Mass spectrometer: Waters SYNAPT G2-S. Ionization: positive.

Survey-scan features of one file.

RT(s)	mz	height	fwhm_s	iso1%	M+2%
74	399.115	1.3e4	6	18	-
74	443.192	1.2e4	5	-	-
74	233.130	1.2e4	5	-	-
75	362.144	3.3e4	6	29	-
75	156.043	3.1e4	8	7	10
75	533.248	2.6e4	6	35	-
76	739.310	2.6e4	5	35	23
76	397.099	2.2e4	7	33	-
77	175.112	8.3e4	5	9	-
77	112.069	7.3e4	5	7	-
77	197.099	3.4e4	4	10	-
77	116.065	1.8e4	5	10	-
77	129.098	1.3e4	5	-	-
78	144.101	4.2e4	5	8	-
78	247.149	3.5e4	5	12	-
78	283.191	3.5e4	4	14	-
78	186.113	1.2e4	4	-	-
80	664.246	4.0e5	6	26	7
80	578.083	7.1e4	6	24	8
80	291.149	5.7e4	5	14	-
80	123.051	5.2e4	8	7	-
80	136.059	3.1e4	10	8	-
80	580.124	2.5e4	6	20	-
80	264.077	2.3e4	5	11	-
80	482.035	1.7e4	6	16	6
80	691.212	1.4e4	5	60	-
81	189.131	5.2e5	5	9	-
81	126.087	4.6e5	5	8	-
81	542.164	9.4e4	6	18	6
81	143.117	7.7e4	5	8	-
81	524.149	7.2e4	7	21	4
81	211.117	6.9e4	5	10	-
81	428.101	4.9e4	7	13	4
81	564.152	4.9e4	7	20	5
81	348.115	3.8e4	6	15	-
81	166.087	2.0e4	8	10	-
83	233.104	1.2e4	5	-	-
86	202.190	3.7e5	5	12	1
86	485.439	6.0e4	5	27	5
86	203.149	3.0e4	5	13	-
86	140.105	2.2e4	5	9	-
86	227.118	1.7e4	5	12	-
86	268.129	1.4e4	4	19	-
86	313.223	1.3e4	5	17	-
86	273.134	1.2e4	6	-	-
87	302.229	4.0e4	6	18	3
87	102.083	3.5e4	5	6	-
87	243.202	1.6e4	5	30	-
88	217.118	2.8e4	5	10	-
89	133.073	1.5e4	8	10	-
91	316.248	5.7e4	9	18	3
99	131.927	3.3e4	24	6	38
125	113.958	3.5e4	342	6	5
172	141.957	1.7e4	234	8	5
261	316.249	3.3e4	27	19	3
271	217.118	2.2e4	6	12	-
289	302.230	2.6e4	5	18	-
292	485.440	1.3e4	5	32	-
302	133.073	1.7e4	8	11	-
310	485.440	1.6e4	5	28	-
310	243.203	1.2e4	5	33	-
316	261.155	1.8e4	5	13	-
328	316.249	3.3e5	8	18	3
328	216.137	1.2e4	5	10	-
331	353.265	1.2e4	4	21	-
344	305.192	1.5e4	7	14	-
348	353.265	1.3e4	5	21	-
350	195.922	1.3e4	162	-	-
355	316.249	5.7e5	6	17	2
355	102.084	1.8e4	6	5	-
363	599.504	1.6e4	4	37	7
366	349.229	2.0e4	6	16	2
366	989.715	1.3e4	5	56	17
367	272.212	3.4e4	7	18	2
370	179.070	2.3e4	8	12	6
373	171.104	2.6e4	7	9	-
376	300.232	1.8e4	5	36	-
377	599.504	2.6e4	6	32	8
380	190.942	1.5e4	159	-	-
384	393.266	2.5e4	6	17	4
384	371.279	1.2e4	6	17	-
393	416.291	1.8e4	9	27	-
399	437.304	2.8e4	7	21	5
399	415.317	1.2e4	7	21	5
402	173.112	2.7e5	6	13	1
410	784.561	1.8e4	6	-	-
410	784.361	1.7e4	6	-	-
411	653.959	2.7e4	6	-	-
411	653.792	2.4e4	6	91	-
411	784.762	1.4e4	6	-	-
411	654.293	1.4e4	5	-	-
411	653.625	1.2e4	6	22	-
412	481.343	2.4e4	6	29	-
412	476.386	1.7e4	6	29	-
412	459.355	1.2e4	6	19	-
416	815.181	2.6e4	5	8	-
416	679.475	2.2e4	8	-	-
416	814.981	2.1e4	6	15	-
416	815.382	2.1e4	6	-	-
416	679.309	1.9e4	5	95	-
